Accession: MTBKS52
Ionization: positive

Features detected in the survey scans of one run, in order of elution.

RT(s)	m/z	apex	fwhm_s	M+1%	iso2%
202	186.963	2.9e1	3	-	-
202	190.059	1.3e1	4	-	-
202	117.967	4.1e0	4	-	-
202	435.208	3.0e0	5	-	-
203	112.961	7.8e0	6	-	-
203	117.937	7.1e0	3	-	-
203	599.164	2.5e1	5	-	-
204	520.201	2.0e0	3	-	-
205	147.049	2.4e1	5	-	-
206	193.098	9.1e0	2	-	-
206	130.014	6.1e0	5	-	-
207	112.018	1.2e1	9	-	-
207	126.971	4.1e0	4	-	-
207	727.191	3.0e0	5	-	-
208	152.969	2.0e0	4	-	-
208	197.084	2.1e1	3	-	-
208	787.242	1.5e1	4	-	-
209	391.278	3.0e0	9	-	-
210	262.121	5.1e0	4	-	-
210	117.935	9.1e0	5	-	-
212	145.931	1.2e1	6	-	-
212	484.188	4.1e0	4	-	-
212	130.171	4.4e0	4	-	-
213	117.094	1.3e1	3	-	-
213	391.278	3.0e0	9	-	-
214	102.085	7.1e0	4	-	-
216	681.078	2.7e1	3	28	-
216	694.099	2.7e1	3	-	-
216	608.614	1.6e1	3	-	-
216	114.977	5.1e0	4	-	-
216	100.515	4.3e0	8	-	-
216	436.183	2.9e1	8	-	-
216	603.139	2.5e1	3	-	-
216	635.071	2.5e1	4	-	-
216	635.564	4.1e0	2	-	-
217	579.139	3.9e1	3	-	-
217	563.147	3.9e1	4	51	-
217	116.065	3.0e0	6	-	-
218	145.930	1.3e1	3	-	-
218	130.166	9.1e0	4	-	-
218	169.991	6.8e0	5	-	-
219	111.022	2.4e1	39	-	-
220	449.112	3.2e1	2	-	-
220	186.963	3.2e1	7	-	-
220	158.008	1.7e1	4	-	-
220	445.228	9.1e0	3	-	-
220	114.967	6.1e0	4	-	-
220	139.021	5.1e0	6	-	-
220	467.157	1.5e1	4	-	-
220	117.939	5.9e0	3	-	-
220	539.170	2.0e0	4	-	-
221	101.041	2.0e0	5	-	-
221	126.962	5.1e0	3	-	-
222	184.977	6.1e0	8	-	-
222	202.953	6.1e0	5	-	-
222	302.208	5.1e0	4	-	-
222	179.047	2.0e0	3	-	-
223	114.973	1.3e1	4	-	-
223	112.960	1.0e1	2	-	-
224	143.046	3.0e0	3	-	-
224	111.020	2.6e1	5	-	-
224	182.966	1.0e1	4	-	-
224	100.517	6.3e0	4	-	-
225	171.150	4.1e0	5	-	-
225	145.936	8.1e0	6	-	-
226	743.218	1.2e1	4	-	-
226	179.058	2.0e0	4	-	-
226	102.092	9.1e0	4	-	-
227	338.557	3.2e1	3	-	-
228	584.373	3.0e1	4	-	-
228	924.157	1.7e1	3	-	-
228	619.114	1.7e1	4	-	-
228	615.147	8.5e0	3	-	-
228	925.146	1.1e1	6	-	-
228	1199.293	5.6e0	4	-	-
229	110.020	9.1e0	8	-	-
229	317.535	7.1e0	4	-	-
230	177.059	1.4e1	3	-	-
230	117.943	6.1e0	8	-	-
231	115.969	7.1e0	5	-	-
231	128.953	3.3e1	10	-	-
231	634.554	1.7e1	2	-	-
231	620.109	8.6e0	6	-	-
231	102.096	4.1e0	5	-	-
232	597.166	1.5e1	5	-	-
232	1145.311	2.7e1	3	-	-
232	207.148	1.7e1	3	-	-
232	601.614	6.1e0	4	-	-
233	618.081	2.2e1	3	-	-
233	100.513	7.1e0	5	-	-
235	112.017	1.1e1	4	-	-
235	209.158	2.9e1	3	-	-
235	111.020	2.4e1	9	-	-
235	156.971	8.1e0	4	-	-
235	663.098	6.9e0	3	-	-
236	141.962	3.7e1	14	-	-
236	1274.229	2.6e1	3	-	-
236	403.255	4.1e0	4	-	-
236	457.113	3.0e0	4	-	-
236	110.020	9.1e0	3	-	-
236	139.035	4.1e0	4	-	-
237	145.935	1.4e1	9	-	-
237	111.989	1.5e1	8	-	-
237	115.965	1.2e1	4	-	-
237	640.784	8.1e0	3	-	-
237	345.155	3.0e0	4	-	-
238	422.170	3.9e1	3	-	-
238	186.966	2.8e1	6	-	-
238	112.967	7.1e0	6	-	-
239	169.971	8.8e0	5	-	-
239	130.014	7.1e0	3	-	-
239	102.014	7.1e0	3	-	-
240	111.985	1.4e1	7	-	-
240	114.972	1.1e1	2	-	-
240	139.997	4.5e0	5	-	-
241	388.049	1.5e1	3	-	-
241	207.143	8.3e0	3	-	-
241	117.969	2.3e0	5	-	-
242	115.968	1.0e1	5	-	-
242	102.097	6.1e0	6	-	-
243	310.041	1.7e1	2	-	-
243	569.816	1.4e1	5	-	-
244	1747.380	3.6e1	3	-	-
244	1151.313	2.9e1	2	-	-
244	529.141	9.3e0	2	-	-
244	100.508	6.1e0	6	-	-
245	659.113	8.1e0	4	-	-
245	172.003	6.1e0	6	-	-
246	117.964	3.0e0	3	-	-
246	141.962	2.7e1	5	-	-
247	505.018	4.1e0	4	-	-
247	157.998	1.8e1	4	-	-
248	112.021	9.0e0	3	-	-
248	115.964	7.1e0	4	-	-
248	102.098	6.1e0	5	-	-
249	310.034	1.8e1	3	-	-
249	182.974	1.2e1	6	-	-
249	548.162	3.0e1	4	-	-
250	587.142	3.5e1	5	-	-
250	1182.219	3.5e1	4	-	-
250	1183.207	3.2e1	3	-	-
250	664.077	2.8e1	3	-	-
250	591.601	1.4e1	3	-	-
250	331.558	1.1e1	5	-	-
250	332.044	3.0e0	4	-	-
250	186.965	3.0e1	5	-	-
252	664.088	1.5e1	3	-	-
252	110.020	1.1e1	12	-	-
253	169.979	1.1e1	5	-	-
254	112.015	1.4e1	4	-	-
254	156.965	8.1e0	8	-	-
254	115.967	8.1e0	4	-	-
256	100.512	1.1e1	7	-	-
256	581.143	1.2e1	4	-	-
257	158.008	1.7e1	8	-	-
257	593.163	1.6e1	4	-	-
257	100.012	3.0e0	4	-	-
258	648.577	8.1e0	5	-	-
260	186.961	3.3e1	8	-	-
260	540.211	7.5e0	3	-	-
261	141.963	3.8e1	5	-	-
261	612.159	7.1e0	3	-	-
261	741.218	1.6e1	3	-	-
261	110.019	1.0e1	12	-	-
262	156.976	9.1e0	6	-	-
262	115.969	9.1e0	3	-	-
263	105.036	2.8e1	4	-	-
263	756.193	3.1e1	4	-	-
263	111.019	2.5e1	5	-	-
264	771.223	2.8e1	3	-	-
264	186.955	2.5e1	5	-	-
264	755.204	2.4e1	3	-	-
264	652.132	8.1e0	3	-	-
265	626.441	2.2e1	4	-	-
265	785.188	1.9e1	4	-	-
265	154.993	9.7e0	3	-	-
265	664.092	2.2e1	3	-	-
265	786.208	2.0e1	4	-	-
266	219.106	2.9e1	3	-	-
266	100.512	7.1e0	4	-	-
266	138.990	3.0e0	3	-	-
268	579.184	3.5e1	3	-	-
269	186.963	2.8e1	8	-	-
269	593.163	1.5e1	3	-	-
269	112.018	1.4e1	11	-	-
269	496.223	3.2e1	4	-	-
269	130.010	8.1e0	8	-	-
270	737.105	2.2e1	4	-	-
270	737.428	1.8e1	3	-	-
270	102.019	9.1e0	4	-	-
270	158.009	1.6e1	2	-	-
271	596.178	2.4e1	9	-	-
271	802.228	1.9e1	3	-	-
271	358.299	1.0e1	4	-	-
271	403.151	4.1e0	5	-	-
271	596.186	3.6e1	6	-	-
271	715.155	2.5e1	3	-	-
271	145.931	9.1e0	7	-	-
271	156.967	6.9e0	3	-	-
272	682.144	2.1e1	3	-	-
272	279.179	3.8e1	3	-	-
272	147.053	1.2e1	3	-	-
272	177.068	8.1e0	4	-	-
272	111.523	6.0e0	4	-	-
272	612.150	5.7e0	6	-	-
273	111.984	1.4e1	10	-	-
273	110.020	1.1e1	5	-	-
273	116.976	3.0e0	4	-	-
273	165.058	6.1e0	4	-	-
274	758.220	2.0e1	2	-	-
274	611.165	1.6e1	6	-	-
275	128.954	3.5e1	8	-	-
275	788.205	2.1e1	4	-	-
275	536.233	9.7e0	5	-	-
275	140.962	3.0e0	4	-	-
276	149.962	4.1e0	6	-	-
277	137.968	4.1e0	4	-	-
277	102.012	3.9e0	5	-	-
277	578.164	7.1e0	5	-	-
277	102.094	4.1e0	3	-	-
278	462.276	4.1e0	4	-	-
278	625.182	1.9e1	5	-	-
278	404.166	8.1e0	3	-	-
278	107.075	5.1e0	4	-	-
279	100.511	8.1e0	13	-	-
279	258.001	7.4e0	3	-	-
280	788.223	3.0e1	4	-	-
280	759.225	2.1e1	3	-	-
280	789.237	1.8e1	5	-	-
281	165.063	2.8e1	4	-	-
281	289.992	2.3e1	4	-	-
281	667.220	7.1e0	3	-	-
282	126.960	9.1e0	5	-	-
282	186.961	3.0e1	9	-	-
282	145.931	9.3e0	4	-	-
283	177.053	7.1e0	6	-	-
283	169.979	1.1e1	7	-	-
284	450.125	2.3e1	4	-	-
284	130.011	1.3e1	6	-	-
284	316.045	6.1e0	5	-	-
284	111.518	5.1e0	3	-	-
285	100.509	1.0e1	10	-	-
286	141.963	3.7e1	18	-	-
286	112.015	1.9e1	4	-	-
287	158.005	1.9e1	5	-	-
287	313.077	3.0e0	3	-	-
287	186.957	2.6e1	4	-	-
287	115.971	1.1e1	4	-	-
288	128.953	3.5e1	5	-	-
288	112.966	1.2e1	5	-	-
289	112.019	1.6e1	7	-	-
289	114.971	1.3e1	3	-	-
289	137.977	3.0e0	4	-	-
289	577.163	3.7e1	9	-	-
289	115.963	1.1e1	4	-	-
290	1655.374	1.7e1	3	-	-
290	420.089	7.3e0	3	-	-
290	395.200	5.1e0	5	-	-
291	679.101	1.9e1	3	-	-
291	795.132	2.5e1	4	-	-
291	763.182	1.3e1	4	-	-
291	565.157	9.1e0	3	-	-
292	1571.458	2.8e1	3	-	-
292	495.157	2.6e1	4	-	-
292	797.675	2.2e1	4	109	-
292	1565.356	2.1e1	3	-	-
292	102.011	6.1e0	3	-	-
292	398.071	6.1e0	5	-	-
292	1594.365	2.5e1	2	-	-
292	770.219	2.4e1	4	-	-
293	648.085	2.8e1	4	-	-
293	413.069	2.5e1	5	-	-
293	169.989	7.1e0	3	-	-
293	112.962	9.1e0	5	-	-
294	111.983	1.1e1	4	-	-
294	110.021	1.5e1	9	-	-
294	130.010	6.1e0	2	-	-
295	143.960	9.6e0	3	-	-
295	242.126	1.2e1	4	-	-
296	301.074	2.9e1	3	-	-
296	596.168	1.2e1	5	-	-
297	128.953	3.6e1	5	-	-
297	567.191	3.4e1	4	-	-
297	568.180	1.1e1	3	-	-
298	130.010	8.1e0	5	-	-
299	100.509	1.0e1	8	-	-
299	112.020	1.5e1	5	-	-
300	156.966	1.1e1	7	-	-
300	186.961	3.6e1	8	-	-
301	189.095	1.9e1	4	-	-
301	139.990	7.1e0	5	-	-
302	594.277	3.0e1	6	-	-
302	303.889	4.1e0	5	-	-
303	596.291	1.9e1	6	-	-
303	100.514	8.1e0	5	-	-
304	347.091	2.5e1	4	-	-
305	145.937	8.1e0	4	-	-
305	509.140	1.9e1	3	-	-
306	177.063	1.5e1	5	-	-
306	112.019	1.3e1	4	-	-
306	158.005	1.5e1	9	-	-
307	351.080	1.5e1	3	-	-
307	127.042	6.1e0	3	-	-
307	143.960	4.6e0	4	-	-
308	169.983	1.4e1	10	-	-
308	186.963	3.6e1	3	-	-
308	787.222	2.1e1	3	-	-
308	100.509	1.0e1	4	-	-
309	799.178	2.6e1	5	-	-
310	171.998	9.3e0	6	-	-
310	155.001	7.3e0	4	-	-
310	113.022	4.1e0	4	-	-
310	553.263	5.1e0	4	-	-
311	639.206	2.4e1	3	-	-
311	110.021	1.3e1	7	-	-
311	141.962	3.7e1	14	-	-
311	186.960	3.2e1	2	-	-
311	145.933	1.5e1	7	-	-
312	156.963	5.9e0	4	-	-
312	117.931	5.3e0	4	-	-
313	393.204	1.1e1	4	-	-
314	102.097	5.1e0	5	-	-
314	742.201	4.1e0	5	-	-
315	110.017	1.5e1	7	-	-
315	147.048	5.1e0	4	-	-
317	525.125	2.1e1	5	-	-
317	452.017	9.1e0	5	-	-
317	605.093	1.0e1	5	-	-
317	837.270	5.1e0	5	-	-
318	522.253	3.1e1	6	-	-
318	495.554	1.8e1	4	-	-
318	546.063	1.6e1	3	-	-
318	522.266	3.8e1	4	-	-
318	830.208	2.0e1	6	-	-
318	112.019	1.9e1	10	-	-
318	509.153	1.0e1	6	-	-
318	102.011	6.1e0	4	-	-
319	464.142	3.7e1	3	-	-
319	633.098	2.2e1	3	-	-
319	595.099	5.1e0	4	-	-
320	507.117	1.6e1	4	-	-
320	155.984	4.1e0	4	-	-
321	191.145	2.4e1	3	-	-
321	195.143	2.3e1	4	-	-
321	158.006	1.8e1	19	-	-
321	801.241	1.7e1	2	-	-
321	177.126	4.1e0	4	-	-
322	141.966	3.5e1	6	-	-
322	149.131	1.0e1	3	-	-
322	113.019	4.1e0	3	-	-
322	112.016	2.0e1	3	-	-
323	130.011	8.1e0	10	-	-
323	107.082	6.2e0	4	-	-
323	137.989	4.1e0	5	-	-
323	100.512	8.1e0	8	-	-
323	111.523	8.1e0	3	-	-
323	772.232	6.7e0	5	-	-
323	341.135	4.1e0	5	-	-
324	110.022	1.2e1	8	-	-
324	114.978	1.1e1	7	-	-
325	159.974	9.1e0	8	-	-
326	131.961	4.2e0	4	-	-
326	153.129	3.0e0	3	-	-
326	393.142	3.0e0	3	-	-
327	102.131	3.0e0	5	-	-
328	803.264	3.0e0	4	-	-
328	257.138	4.1e0	5	-	-
328	112.522	3.0e0	7	-	-
329	141.966	3.9e1	3	-	-
329	169.980	1.5e1	4	-	-
330	111.984	1.5e1	4	-	-
330	546.047	7.1e0	4	-	-
331	746.225	1.8e1	4	-	-
331	143.961	1.2e1	5	-	-
331	331.085	2.9e1	5	-	-
332	653.203	7.1e0	4	-	-
332	130.011	9.1e0	6	-	-
332	401.161	4.3e0	4	-	-
333	801.230	3.6e1	3	-	-
333	565.153	6.1e0	3	-	-
333	835.271	1.4e1	3	-	-
334	557.179	1.5e1	3	-	-
334	595.307	9.4e0	3	-	-
334	241.886	9.1e0	7	-	-
334	184.980	6.4e0	5	-	-
335	154.992	1.7e1	4	-	-
335	742.187	3.0e0	4	-	-
335	110.020	1.6e1	10	-	-
336	140.984	7.9e0	3	-	-
336	115.965	1.3e1	9	-	-
336	102.016	8.1e0	3	-	-
337	169.984	1.4e1	6	-	-
337	491.123	6.1e0	5	-	-
337	116.974	3.0e0	5	-	-
338	599.316	3.4e1	3	-	-
339	145.939	1.4e1	5	-	-
340	207.067	5.1e0	4	-	-
340	803.254	2.2e1	3	-	-
340	158.005	2.0e1	4	-	-
340	171.996	1.5e1	4	-	-
